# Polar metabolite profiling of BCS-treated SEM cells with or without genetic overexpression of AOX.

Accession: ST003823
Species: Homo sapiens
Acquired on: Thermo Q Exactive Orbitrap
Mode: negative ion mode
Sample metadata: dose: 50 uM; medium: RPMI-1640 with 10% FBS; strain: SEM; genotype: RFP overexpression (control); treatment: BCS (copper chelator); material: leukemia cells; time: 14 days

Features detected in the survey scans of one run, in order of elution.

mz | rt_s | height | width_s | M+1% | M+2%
223.046 | 533 | 6.6e4 | 6 | - | -
238.979 | 533 | 6.3e4 | 4 | - | -
280.983 | 533 | 6.2e4 | 4 | - | -
365.036 | 534 | 1.1e6 | 12 | 11 | -
392.052 | 534 | 4.2e5 | 6 | - | -
245.030 | 534 | 3.0e5 | 13 | - | -
665.122 | 534 | 1.9e5 | 10 | 36 | -
361.022 | 534 | 1.6e5 | 6 | - | -
389.033 | 534 | 1.1e5 | 6 | - | -
356.030 | 534 | 5.9e4 | 9 | - | -
102.020 | 534 | 5.5e5 | 32 | - | -
432.128 | 534 | 5.0e5 | 7 | 21 | -
87.045 | 534 | 3.5e5 | 35 | - | -
223.028 | 534 | 3.0e5 | 35 | - | -
390.036 | 534 | 2.9e5 | 13 | - | -
227.202 | 534 | 2.8e5 | 35 | - | -
357.027 | 534 | 2.5e5 | 9 | - | -
615.183 | 534 | 2.2e5 | 4 | 19 | -
249.150 | 534 | 1.5e5 | 34 | - | -
250.144 | 534 | 1.3e5 | 27 | - | -
241.144 | 534 | 1.2e5 | 4 | - | -
372.031 | 534 | 1.2e5 | 4 | - | -
241.217 | 534 | 1.2e5 | 35 | - | -
464.991 | 534 | 1.2e5 | 4 | - | -
436.024 | 534 | 1.1e5 | 7 | - | -
381.111 | 534 | 1.0e5 | 10 | - | -
295.885 | 534 | 9.4e4 | 6 | - | -
478.068 | 534 | 9.1e4 | 4 | - | -
460.900 | 534 | 8.9e4 | 9 | - | -
291.160 | 534 | 8.4e4 | 19 | - | -
321.014 | 534 | 7.9e4 | 6 | - | -
353.993 | 536 | 9.6e5 | 9 | 20 | -
664.119 | 536 | 8.0e5 | 10 | - | -
437.020 | 536 | 3.5e5 | 17 | - | -
392.064 | 536 | 3.4e5 | 9 | - | -
369.003 | 536 | 2.5e5 | 6 | - | -
263.001 | 536 | 2.3e5 | 4 | - | -
330.047 | 536 | 2.0e5 | 4 | - | -
297.153 | 536 | 1.7e5 | 4 | - | -
454.157 | 537 | 8.1e4 | 12 | - | -
129.092 | 537 | 4.3e5 | 38 | - | -
343.042 | 537 | 4.2e5 | 6 | - | -
608.160 | 537 | 3.6e5 | 7 | 11 | -
559.022 | 537 | 2.8e5 | 4 | - | -
126.003 | 539 | 5.0e5 | 7 | - | -
456.087 | 539 | 5.0e5 | 7 | - | -
499.049 | 540 | 1.2e5 | 9 | - | -
521.036 | 540 | 5.9e4 | 9 | - | -
271.004 | 540 | 1.0e6 | 6 | 2 | -
407.012 | 540 | 4.7e5 | 16 | - | -
249.022 | 540 | 3.5e5 | 7 | - | -
339.200 | 540 | 3.1e5 | 4 | - | -
498.041 | 541 | 5.8e4 | 15 | - | -
182.009 | 542 | 1.2e6 | 15 | - | -
322.021 | 542 | 7.2e5 | 14 | 6 | -
351.012 | 543 | 2.8e5 | 26 | - | -
394.017 | 543 | 1.0e5 | 26 | - | -
358.996 | 543 | 9.3e4 | 15 | - | -
501.216 | 543 | 7.7e4 | 34 | - | -
452.981 | 543 | 6.1e4 | 29 | - | -
73.029 | 543 | 1.2e6 | 15 | - | -
157.014 | 543 | 1.0e6 | 10 | - | -
535.074 | 543 | 5.4e5 | 7 | - | -
351.022 | 544 | 2.1e5 | 24 | - | -
359.007 | 544 | 6.8e4 | 7 | - | -
520.034 | 544 | 5.6e4 | 16 | - | -
393.013 | 545 | 1.0e6 | 22 | - | -
234.991 | 545 | 7.3e5 | 7 | - | -
533.059 | 545 | 5.5e5 | 4 | - | -
489.068 | 545 | 5.1e5 | 4 | - | -
347.025 | 545 | 3.8e5 | 4 | - | -
351.103 | 546 | 2.5e5 | 26 | 15 | -
386.113 | 546 | 7.3e4 | 32 | - | -
471.069 | 546 | 6.5e4 | 10 | - | -
174.733 | 546 | 1.1e6 | 21 | - | -
361.047 | 546 | 1.0e6 | 27 | - | -
522.087 | 546 | 7.8e5 | 12 | - | -
121.029 | 546 | 7.5e5 | 7 | - | -
487.199 | 546 | 3.6e5 | 4 | - | -
419.010 | 547 | 7.7e4 | 35 | - | -
377.005 | 547 | 6.8e4 | 29 | - | -
534.077 | 547 | 5.8e4 | 22 | - | -
83.014 | 548 | 1.2e6 | 15 | - | -
175.315 | 548 | 1.1e6 | 24 | - | -
549.058 | 549 | 6.9e5 | 24 | - | -
523.091 | 549 | 1.2e5 | 12 | - | -
544.068 | 549 | 7.1e4 | 16 | - | -
117.008 | 549 | 1.1e6 | 6 | - | -
346.057 | 549 | 7.2e5 | 13 | 7 | -
565.037 | 549 | 4.0e5 | 24 | - | -
570.999 | 550 | 6.4e5 | 4 | 26 | -
351.093 | 550 | 2.1e5 | 12 | - | -
426.937 | 550 | 1.5e5 | 6 | - | -
351.116 | 550 | 1.1e5 | 21 | - | -
260.992 | 550 | 9.6e4 | 7 | - | -
389.013 | 550 | 6.7e5 | 31 | - | -
350.986 | 552 | 6.2e4 | 16 | - | -
390.015 | 553 | 1.0e5 | 29 | - | -
838.140 | 553 | 1.2e6 | 12 | - | -
540.053 | 553 | 4.3e5 | 4 | - | -
322.981 | 553 | 3.3e5 | 4 | - | -
570.998 | 555 | 1.0e6 | 4 | - | -
364.991 | 555 | 6.9e5 | 12 | - | -
259.984 | 555 | 5.2e5 | 4 | - | -
350.049 | 555 | 3.4e5 | 4 | - | -
662.103 | 556 | 1.7e5 | 12 | 26 | -
390.080 | 556 | 5.9e4 | 9 | - | -
72.993 | 556 | 4.0e5 | 7 | - | -
249.150 | 556 | 3.8e5 | 4 | - | -
376.005 | 556 | 2.6e5 | 28 | - | -
175.966 | 558 | 6.7e5 | 6 | - | -
154.999 | 558 | 4.1e5 | 6 | - | -
345.058 | 558 | 3.1e5 | 4 | - | -
325.184 | 558 | 2.5e5 | 4 | - | -
563.987 | 559 | 7.2e4 | 12 | - | -
566.042 | 559 | 5.6e4 | 28 | - | -
334.076 | 559 | 8.1e5 | 46 | - | -
131.046 | 559 | 5.9e5 | 12 | - | -
571.053 | 559 | 3.3e5 | 19 | - | -
534.078 | 559 | 2.7e5 | 3 | - | -
86.001 | 561 | 1.1e6 | 6 | - | -
550.059 | 561 | 4.2e5 | 6 | - | -
551.068 | 561 | 2.9e5 | 7 | - | -
333.068 | 561 | 2.7e5 | 4 | - | -
286.919 | 561 | 2.3e5 | 4 | - | -
260.992 | 562 | 8.4e4 | 14 | - | -
358.996 | 562 | 8.0e4 | 13 | - | -
541.024 | 562 | 6.6e4 | 6 | - | -
272.089 | 562 | 4.9e5 | 47 | - | -
88.012 | 562 | 4.7e5 | 4 | - | -
539.026 | 562 | 1.6e5 | 6 | - | -
572.002 | 563 | 1.2e5 | 11 | - | -
308.980 | 563 | 7.6e4 | 15 | - | -
542.063 | 563 | 6.2e4 | 37 | - | -
276.987 | 563 | 5.7e4 | 12 | - | -
145.051 | 564 | 3.3e5 | 132 | - | -
233.030 | 564 | 1.8e5 | 6 | - | -
381.026 | 564 | 1.7e5 | 4 | - | -
529.085 | 564 | 1.7e5 | 21 | - | -
327.049 | 564 | 1.3e5 | 6 | - | -
573.032 | 565 | 7.5e5 | 9 | - | -
575.034 | 565 | 6.1e4 | 10 | - | -
229.976 | 565 | 1.2e6 | 7 | 11 | -
277.056 | 565 | 5.3e5 | 22 | - | -
201.021 | 565 | 4.7e5 | 9 | - | -
197.006 | 565 | 3.5e5 | 7 | - | -
175.007 | 565 | 3.2e5 | 6 | - | -
143.071 | 565 | 3.0e5 | 167 | - | -
339.959 | 565 | 2.6e5 | 12 | - | -
543.060 | 565 | 2.2e5 | 34 | - | -
557.058 | 565 | 2.1e5 | 4 | - | -
171.066 | 565 | 2.1e5 | 493 | - | -
298.047 | 565 | 1.6e5 | 4 | - | -
243.062 | 565 | 1.3e5 | 6 | - | -
269.248 | 565 | 1.1e5 | 7 | - | -
299.044 | 565 | 1.0e5 | 16 | - | -
337.012 | 565 | 1.0e5 | 4 | - | -
372.066 | 565 | 8.9e4 | 4 | - | -
536.077 | 565 | 8.9e4 | 15 | - | -
287.041 | 565 | 8.1e4 | 4 | - | -
182.009 | 567 | 9.8e5 | 12 | - | -
309.019 | 567 | 8.7e5 | 7 | 15 | -
396.998 | 567 | 5.8e5 | 9 | 24 | 4
188.056 | 567 | 4.7e5 | 9 | - | -
226.018 | 567 | 4.7e5 | 9 | - | -
170.009 | 567 | 4.5e5 | 15 | - | -
390.036 | 567 | 3.9e5 | 18 | - | -
254.991 | 567 | 3.1e5 | 6 | - | -
682.132 | 567 | 3.0e5 | 8 | 18 | 5
208.986 | 567 | 2.6e5 | 18 | - | -
574.034 | 567 | 2.4e5 | 8 | - | -
361.022 | 567 | 2.4e5 | 6 | 35 | -
389.034 | 567 | 2.3e5 | 9 | - | -
169.016 | 567 | 2.0e5 | 9 | - | -
150.002 | 567 | 1.8e5 | 170 | - | -
362.993 | 567 | 1.5e5 | 5 | - | -
461.075 | 567 | 1.3e5 | 10 | - | -
234.158 | 567 | 1.0e5 | 4 | - | -
353.009 | 567 | 9.9e4 | 7 | - | -
407.064 | 567 | 8.5e4 | 8 | - | -
236.997 | 567 | 6.8e4 | 6 | - | -
291.008 | 567 | 6.8e4 | 4 | - | -
265.057 | 567 | 6.7e4 | 4 | - | -
273.073 | 567 | 6.4e4 | 6 | - | -
489.069 | 567 | 6.2e4 | 15 | - | -
265.083 | 567 | 6.0e4 | 4 | - | -
278.998 | 568 | 2.7e5 | 10 | - | -
426.937 | 568 | 1.5e5 | 11 | - | -
258.985 | 568 | 1.3e5 | 5 | - | -
365.994 | 568 | 8.4e4 | 13 | - | -
595.010 | 568 | 7.5e4 | 10 | - | -
121.029 | 568 | 8.7e5 | 61 | - | -
80.965 | 568 | 6.7e5 | 202 | - | -
392.052 | 568 | 5.4e5 | 15 | - | -
119.035 | 568 | 4.2e5 | 51 | - | -
155.000 | 568 | 3.2e5 | 7 | - | -
139.023 | 568 | 2.2e5 | 42 | - | -
167.005 | 568 | 2.1e5 | 33 | - | -
157.051 | 568 | 1.7e5 | 144 | - | -
137.024 | 568 | 1.3e5 | 97 | - | -
102.020 | 568 | 1.3e5 | 21 | - | -
237.124 | 568 | 1.3e5 | 42 | - | -
96.977 | 568 | 1.3e5 | 6 | - | -
262.018 | 568 | 1.3e5 | 6 | - | -
201.113 | 568 | 1.3e5 | 31 | - | -
515.088 | 568 | 8.0e4 | 4 | - | -
405.029 | 568 | 7.8e4 | 12 | - | -
229.986 | 568 | 7.2e4 | 4 | - | -
249.025 | 568 | 6.9e4 | 4 | - | -
245.039 | 568 | 6.7e4 | 7 | - | -
255.062 | 568 | 5.9e4 | 7 | - | -
354.057 | 568 | 5.8e4 | 3 | - | -
408.060 | 569 | 2.2e5 | 13 | - | -
327.033 | 569 | 1.9e5 | 8 | 7 | -
399.078 | 569 | 5.6e4 | 12 | - | -
165.019 | 570 | 4.6e5 | 511 | - | -
278.060 | 570 | 6.5e4 | 18 | - | -
418.980 | 570 | 5.9e4 | 9 | - | -
589.025 | 571 | 7.0e4 | 7 | - | -
213.982 | 571 | 5.8e5 | 37 | - | -
339.057 | 571 | 1.6e5 | 21 | - | -
116.035 | 571 | 1.2e5 | 92 | - | -
103.003 | 571 | 1.2e5 | 7 | - | -
347.043 | 571 | 1.0e5 | 21 | - | -
152.035 | 571 | 1.0e5 | 54 | - | -
126.020 | 571 | 1.0e5 | 18 | - | -
113.036 | 571 | 9.0e4 | 6 | - | -
97.029 | 571 | 8.9e4 | 6 | - | -
366.042 | 571 | 6.9e4 | 10 | - | -
125.097 | 571 | 5.5e4 | 7 | - | -
104.035 | 573 | 5.1e5 | 10 | - | -
74.025 | 573 | 3.4e5 | 12 | - | -
130.014 | 573 | 1.5e5 | 12 | - | -
213.186 | 573 | 1.4e5 | 43 | - | -
77.028 | 573 | 7.5e4 | 7 | - | -
220.147 | 573 | 7.1e4 | 6 | - | -
149.034 | 573 | 6.2e4 | 13 | - | -
261.061 | 573 | 5.9e4 | 19 | - | -
344.061 | 574 | 4.8e5 | 9 | 11 | -
305.051 | 574 | 3.2e5 | 23 | - | -
146.039 | 574 | 2.9e5 | 7 | - | -
323.062 | 574 | 2.3e5 | 23 | - | -
279.939 | 574 | 1.8e5 | 10 | - | -
124.023 | 574 | 1.7e5 | 57 | - | -
374.053 | 574 | 1.7e5 | 13 | - | -
108.042 | 574 | 1.7e5 | 10 | - | -
166.040 | 574 | 1.2e5 | 40 | - | -
93.019 | 574 | 1.1e5 | 9 | - | -
372.038 | 574 | 1.1e5 | 6 | - | -
175.048 | 574 | 1.1e5 | 6 | - | -
344.048 | 574 | 9.3e4 | 10 | - | -
335.079 | 574 | 8.9e4 | 34 | - | -
250.093 | 574 | 8.5e4 | 3 | - | -
189.004 | 574 | 7.0e4 | 12 | - | -
109.029 | 574 | 6.8e4 | 6 | - | -
159.030 | 574 | 6.7e4 | 24 | - | -
349.059 | 574 | 6.5e4 | 12 | - | -
338.073 | 574 | 6.5e4 | 11 | - | -
390.998 | 574 | 6.4e4 | 9 | - | -
431.031 | 574 | 5.7e4 | 35 | - | -
349.041 | 575 | 1.7e5 | 25 | - | -
143.108 | 576 | 1.0e6 | 30 | - | -
112.988 | 576 | 9.7e5 | 6 | - | -
535.026 | 576 | 2.0e5 | 24 | 26 | -
390.080 | 576 | 1.4e5 | 7 | - | -
315.068 | 576 | 1.1e5 | 9 | - | -
199.098 | 576 | 1.1e5 | 91 | - | -
331.047 | 576 | 9.7e4 | 9 | - | -
193.008 | 576 | 8.6e4 | 7 | - | -
228.996 | 576 | 8.6e4 | 10 | - | -
232.082 | 576 | 8.5e4 | 9 | - | -
356.976 | 576 | 8.3e4 | 8 | - | -
319.048 | 576 | 8.2e4 | 14 | - | -
265.020 | 576 | 7.4e4 | 15 | - | -
425.003 | 576 | 7.2e4 | 7 | - | -
330.064 | 576 | 7.0e4 | 4 | - | -
372.971 | 576 | 6.9e4 | 7 | - | -
453.015 | 576 | 6.9e4 | 12 | - | -
247.046 | 576 | 6.8e4 | 12 | - | -
142.051 | 576 | 6.7e4 | 36 | - | -
170.028 | 576 | 6.5e4 | 13 | - | -
92.025 | 576 | 6.1e4 | 19 | - | -
315.081 | 577 | 6.7e5 | 7 | 13 | -
409.008 | 577 | 1.3e5 | 15 | - | -
353.054 | 577 | 1.2e5 | 12 | - | -
276.072 | 577 | 9.3e4 | 9 | - | -
337.063 | 577 | 8.9e4 | 5 | - | -
102.056 | 577 | 1.2e6 | 10 | - | -
168.028 | 577 | 6.5e5 | 12 | - | -
115.040 | 577 | 3.6e5 | 179 | - | -
147.043 | 577 | 2.0e5 | 10 | - | -
321.047 | 577 | 1.6e5 | 21 | 22 | -
471.025 | 577 | 8.8e4 | 12 | - | -
275.092 | 577 | 7.9e4 | 44 | - | -
117.056 | 577 | 7.9e4 | 10 | - | -
184.002 | 577 | 7.8e4 | 9 | - | -
380.048 | 577 | 7.7e4 | 13 | - | -
331.054 | 577 | 7.4e4 | 7 | - | -
321.095 | 577 | 7.1e4 | 12 | - | -
86.025 | 577 | 7.1e4 | 18 | - | -
186.026 | 577 | 6.4e4 | 6 | - | -
409.099 | 577 | 6.0e4 | 13 | - | -
366.068 | 579 | 1.4e5 | 18 | - | -
111.020 | 579 | 8.2e4 | 22 | - | -
174.013 | 579 | 7.4e4 | 19 | - | -
186.953 | 579 | 7.2e4 | 12 | - | -
229.144 | 579 | 7.0e4 | 4 | - | -
294.083 | 580 | 7.2e4 | 11 | - | -
112.988 | 580 | 8.8e5 | 6 | - | -
157.087 | 580 | 2.6e5 | 173 | - | -
329.112 | 580 | 2.2e5 | 6 | 5 | -
174.963 | 580 | 1.8e5 | 6 | - | -
320.063 | 580 | 1.4e5 | 18 | 7 | -
173.082 | 580 | 1.1e5 | 166 | - | -
155.108 | 580 | 8.8e4 | 10 | - | -
199.134 | 580 | 8.6e4 | 33 | - | -
388.032 | 580 | 5.7e4 | 4 | - | -
74.991 | 582 | 2.4e5 | 176 | - | -
534.122 | 582 | 2.4e5 | 7 | - | -
114.020 | 582 | 1.5e5 | 25 | - | -
358.091 | 582 | 1.3e5 | 4 | - | -
261.073 | 582 | 1.1e5 | 12 | - | -
131.071 | 582 | 9.2e4 | 19 | - | -
129.030 | 582 | 9.1e4 | 24 | - | -
350.073 | 582 | 8.3e4 | 9 | - | -
159.103 | 582 | 8.1e4 | 25 | - | -
167.036 | 582 | 7.4e4 | 15 | - | -
112.040 | 582 | 6.6e4 | 13 | - | -
505.143 | 582 | 6.4e4 | 4 | - | -
88.012 | 582 | 6.2e4 | 6 | - | -
130.051 | 583 | 2.6e5 | 12 | - | -
166.054 | 583 | 2.0e5 | 87 | - | -
175.088 | 583 | 1.5e5 | 6 | - | -
166.015 | 583 | 1.1e5 | 89 | - | -
88.040 | 583 | 1.1e5 | 15 | - | -
133.087 | 583 | 8.7e4 | 24 | - | -
99.045 | 583 | 7.3e4 | 18 | - | -
228.205 | 583 | 6.6e4 | 6 | - | -
154.027 | 585 | 1.1e6 | 13 | - | -
134.047 | 585 | 2.5e5 | 13 | - | -
337.094 | 585 | 1.4e5 | 7 | - | -
218.035 | 585 | 1.3e5 | 13 | - | -
118.041 | 585 | 1.1e5 | 169 | - | -
177.092 | 585 | 1.0e5 | 45 | - | -
131.083 | 585 | 1.0e5 | 7 | - | -
95.962 | 585 | 9.6e4 | 15 | - | -
220.032 | 585 | 5.7e4 | 6 | - | -
173.045 | 585 | 5.5e4 | 16 | - | -
364.991 | 586 | 7.8e5 | 3 | 17 | -
260.992 | 586 | 1.9e5 | 3 | - | -
276.987 | 586 | 1.2e5 | 4 | - | -
350.976 | 586 | 1.1e5 | 3 | - | -
115.076 | 586 | 8.5e5 | 60 | 7 | -
168.043 | 586 | 8.0e5 | 12 | - | -
435.078 | 586 | 7.6e5 | 15 | 21 | 5
78.959 | 586 | 5.1e5 | 19 | - | -
87.045 | 586 | 3.9e5 | 325 | - | -
122.985 | 586 | 3.4e5 | 13 | - | -
550.117 | 586 | 1.7e5 | 10 | - | -
250.144 | 586 | 1.1e5 | 31 | - | -
135.045 | 586 | 8.6e4 | 24 | - | -
187.061 | 586 | 7.7e4 | 13 | - | -
157.014 | 586 | 7.6e4 | 12 | - | -
197.974 | 586 | 7.3e4 | 9 | - | -
122.033 | 586 | 7.0e4 | 13 | - | -
145.087 | 586 | 6.6e4 | 6 | - | -
733.186 | 586 | 6.2e4 | 7 | - | -
392.096 | 586 | 6.1e4 | 22 | - | -
174.088 | 586 | 6.0e4 | 6 | - | -
153.092 | 586 | 5.9e4 | 12 | - | -
132.030 | 588 | 9.2e5 | 10 | 5 | -
152.012 | 588 | 2.1e5 | 13 | - | -
242.080 | 588 | 1.9e5 | 10 | - | -
280.035 | 588 | 1.8e5 | 9 | - | -
98.025 | 588 | 1.6e5 | 133 | - | -
374.086 | 588 | 1.5e5 | 15 | - | -
158.127 | 588 | 1.5e5 | 170 | - | -
159.066 | 588 | 1.4e5 | 98 | - | -
185.969 | 588 | 1.2e5 | 24 | - | -
228.064 | 588 | 1.1e5 | 7 | - | -
184.038 | 588 | 8.1e4 | 10 | - | -
125.097 | 588 | 6.2e4 | 7 | - | -
364.991 | 589 | 1.2e6 | 3 | - | -
426.937 | 589 | 3.2e5 | 3 | - | -
172.958 | 589 | 1.9e5 | 9 | - | -
300.049 | 589 | 1.0e5 | 9 | - | -
381.048 | 589 | 9.4e4 | 3 | - | -
191.028 | 589 | 7.3e4 | 7 | - | -
213.150 | 589 | 7.2e4 | 15 | - | -
234.158 | 589 | 7.0e4 | 4 | - | -
568.130 | 589 | 6.8e4 | 12 | - | -
303.045 | 589 | 6.7e4 | 13 | - | -
321.001 | 589 | 6.3e4 | 10 | - | -
295.885 | 589 | 6.1e4 | 10 | - | -
185.987 | 589 | 5.9e4 | 9 | - | -
226.048 | 589 | 5.8e4 | 12 | - | -
163.113 | 589 | 5.8e4 | 6 | - | -
164.035 | 589 | 5.6e4 | 24 | - | -
297.883 | 589 | 5.5e4 | 10 | - | -
686.125 | 591 | 5.1e5 | 9 | 30 | 14
